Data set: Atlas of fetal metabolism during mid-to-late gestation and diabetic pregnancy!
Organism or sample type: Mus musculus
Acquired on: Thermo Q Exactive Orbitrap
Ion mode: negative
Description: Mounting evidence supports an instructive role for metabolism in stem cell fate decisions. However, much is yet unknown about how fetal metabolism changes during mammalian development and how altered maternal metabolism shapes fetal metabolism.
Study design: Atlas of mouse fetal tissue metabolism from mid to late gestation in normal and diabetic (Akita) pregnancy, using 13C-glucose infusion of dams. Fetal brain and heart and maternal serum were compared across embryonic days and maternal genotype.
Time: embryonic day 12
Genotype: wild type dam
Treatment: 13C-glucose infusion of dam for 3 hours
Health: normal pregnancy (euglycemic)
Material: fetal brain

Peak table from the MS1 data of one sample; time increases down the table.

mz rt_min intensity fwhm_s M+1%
258.077 4.05 2.3e4 22 -
203.031 4.05 2.2e4 32 -
125.022 4.05 2.1e4 71 -
164.094 4.05 2.1e4 19 -
173.955 4.05 1.5e4 36 -
328.153 4.05 1.3e4 57 -
193.060 4.10 2.2e5 25 -
206.045 4.10 1.7e5 121 -
360.069 4.10 1.6e5 39 26
92.038 4.10 1.4e5 22 11
188.050 4.10 1.2e5 25 -
270.974 4.10 8.2e4 32 -
182.970 4.10 6.3e4 80 -
192.064 4.10 6.1e4 19 -
93.034 4.10 4.7e4 26 -
412.100 4.10 4.4e4 16 -
273.984 4.10 3.6e4 23 -
298.911 4.10 3.2e4 99 -
215.045 4.10 3.0e4 118 -
361.148 4.10 2.8e4 96 -
411.087 4.10 2.6e4 29 -
166.060 4.10 2.6e4 99 -
266.009 4.10 2.1e4 99 -
103.050 4.10 2.1e4 42 -
248.052 4.10 2.1e4 16 -
246.960 4.10 2.0e4 172 -
334.024 4.10 2.0e4 32 -
375.157 4.10 2.0e4 22 -
240.142 4.10 1.9e4 235 -
250.143 4.10 1.8e4 213 -
224.091 4.10 1.6e4 67 -
288.984 4.16 1.6e5 29 8
350.107 4.16 6.3e4 45 -
243.966 4.16 4.9e4 32 -
287.988 4.16 4.3e4 29 -
172.059 4.16 3.8e4 45 -
328.043 4.16 3.4e4 26 -
408.138 4.16 3.4e4 22 -
166.029 4.16 2.9e4 80 -
410.154 4.16 2.7e4 16 -
246.976 4.16 2.6e4 22 -
312.009 4.16 2.6e4 48 -
269.977 4.16 2.5e4 19 -
154.945 4.16 2.5e4 42 -
421.165 4.16 2.4e4 39 -
169.121 4.16 2.0e4 86 -
262.143 4.16 1.9e4 156 -
80.010 4.16 1.6e4 140 -
92.056 4.21 9.6e4 23 -
122.966 4.21 7.8e4 127 -
377.140 4.21 5.6e4 134 -
116.927 4.21 5.1e4 35 -
359.122 4.21 4.3e4 52 -
239.038 4.21 4.1e4 26 -
233.082 4.21 3.9e4 26 -
92.056 4.21 3.3e4 22 -
166.955 4.21 3.2e4 45 -
183.026 4.21 2.7e4 42 -
330.128 4.21 2.6e4 39 -
366.960 4.21 2.1e4 19 -
232.923 4.21 1.8e4 39 -
172.956 4.27 1.6e5 45 -
217.033 4.27 1.4e5 33 15
90.036 4.27 9.4e4 22 -
223.037 4.27 8.3e4 29 -
92.020 4.27 5.9e4 39 -
145.012 4.27 5.7e4 39 -
194.904 4.27 2.5e4 32 -
485.204 4.27 2.5e4 52 -
164.033 4.27 2.4e4 58 -
201.050 4.27 2.2e4 29 -
122.070 4.27 2.2e4 33 -
415.180 4.27 2.1e4 23 -
157.060 4.27 1.7e4 192 -
140.976 4.27 1.6e4 13 -
198.111 4.27 1.6e4 26 -
149.054 4.32 5.0e4 30 -
174.075 4.32 4.8e4 39 -
174.039 4.32 4.5e4 36 -
258.919 4.32 3.8e4 109 -
157.011 4.32 3.5e4 17 -
343.061 4.32 3.1e4 20 -
184.071 4.32 1.6e4 29 -
265.146 4.32 1.5e4 20 -
165.021 4.32 1.5e4 23 -
92.042 4.38 2.1e5 23 -
135.029 4.38 2.0e5 36 10
298.022 4.38 9.0e4 20 -
396.069 4.38 8.0e4 17 -
398.085 4.38 7.9e4 17 -
151.994 4.38 6.7e4 14 -
173.982 4.38 6.2e4 32 -
325.965 4.38 5.7e4 17 -
152.999 4.38 5.4e4 13 -
293.174 4.38 3.3e4 175 -
166.075 4.38 3.0e4 121 -
159.028 4.38 2.9e4 55 -
219.075 4.38 2.2e4 26 -
261.148 4.38 2.0e4 268 -
106.979 4.38 1.9e4 17 -
113.034 4.38 1.7e4 39 -
197.956 4.38 1.4e4 36 -
213.184 4.38 1.3e4 96 -
207.075 4.44 1.9e5 26 10
224.021 4.44 1.4e5 45 -
226.081 4.44 9.7e4 33 19
89.034 4.44 8.8e4 17 -
79.955 4.44 8.3e4 52 -
130.068 4.44 7.1e4 39 -
222.014 4.44 5.5e4 20 -
90.029 4.44 4.7e4 29 -
301.998 4.44 3.8e4 20 -
130.090 4.44 3.5e4 36 -
197.020 4.44 3.4e4 36 -
144.043 4.44 2.8e4 20 -
217.050 4.44 2.6e4 33 -
151.038 4.44 2.1e4 70 -
248.056 4.44 1.9e4 19 -
260.127 4.44 1.9e4 125 -
256.092 4.44 1.9e4 29 -
159.075 4.44 1.6e4 33 -
151.994 4.49 5.2e4 26 -
363.088 4.49 4.4e4 26 -
411.124 4.49 3.7e4 33 -
272.107 4.49 2.8e4 22 -
169.085 4.49 2.8e4 87 -
131.082 4.49 2.5e4 36 -
128.049 4.49 2.0e4 29 -
270.100 4.55 1.1e5 29 -
236.978 4.55 9.1e4 16 -
308.071 4.55 8.9e4 23 -
220.091 4.55 8.9e4 32 -
306.056 4.55 8.7e4 16 -
235.952 4.55 6.2e4 19 -
533.225 4.55 6.1e4 36 30
280.077 4.55 5.1e4 16 -
196.071 4.55 4.5e4 36 -
151.981 4.55 3.7e4 22 -
131.043 4.55 3.6e4 35 -
142.994 4.55 3.1e4 39 -
150.015 4.55 2.9e4 36 -
130.065 4.55 2.5e4 16 -
101.979 4.55 2.4e4 13 -
89.037 4.55 2.1e4 39 -
339.121 4.55 1.9e4 26 -
267.081 4.55 1.9e4 13 -
160.947 4.55 1.9e4 169 -
130.105 4.55 1.5e4 16 -
112.997 4.55 1.5e4 127 -
297.241 4.55 1.2e4 41 -
152.008 4.59 1.0e5 26 -
273.074 4.59 8.8e4 19 -
348.089 4.59 8.7e4 33 14
236.003 4.59 7.2e4 32 -
220.117 4.59 4.4e4 35 -
300.118 4.59 3.7e4 16 -
444.196 4.59 3.7e4 29 -
106.942 4.59 3.6e4 29 -
213.011 4.59 3.4e4 16 -
251.030 4.59 2.9e4 13 -
286.089 4.59 2.6e4 32 -
256.066 4.59 2.4e4 16 -
130.075 4.59 2.1e4 16 -
205.089 4.59 2.0e4 38 -
182.976 4.59 1.7e4 22 -
551.203 4.59 1.7e4 13 -
130.093 4.59 1.7e4 16 -
123.987 4.59 1.6e4 16 -
264.107 4.65 2.1e5 35 16
173.007 4.65 2.0e5 29 7
176.054 4.65 1.3e5 32 20
136.005 4.65 9.1e4 32 -
144.973 4.65 9.1e4 64 -
130.081 4.65 4.2e4 19 -
250.066 4.65 3.1e4 16 -
182.945 4.65 2.9e4 26 -
322.112 4.65 2.6e4 26 -
166.030 4.65 2.4e4 48 -
184.934 4.65 2.2e4 44 -
130.013 4.65 2.0e4 29 -
130.092 4.65 2.0e4 29 -
231.097 4.65 2.0e4 22 -
222.097 4.65 1.4e4 16 -
185.055 4.65 1.2e4 73 -
112.021 4.70 9.6e4 28 -
253.048 4.70 8.5e4 28 -
130.081 4.70 4.9e4 29 -
201.111 4.70 4.7e4 39 -
179.065 4.70 4.1e4 32 -
130.095 4.70 2.2e4 12 -
185.091 4.70 2.1e4 42 -
489.199 4.70 2.0e4 41 -
584.299 4.70 2.0e4 16 -
128.017 4.70 1.9e4 26 -
363.175 4.70 1.8e4 26 -
245.112 4.70 1.2e4 16 -
156.011 4.75 2.1e5 28 -
182.971 4.75 6.7e4 163 -
130.070 4.75 5.8e4 32 -
184.096 4.75 5.7e4 32 -
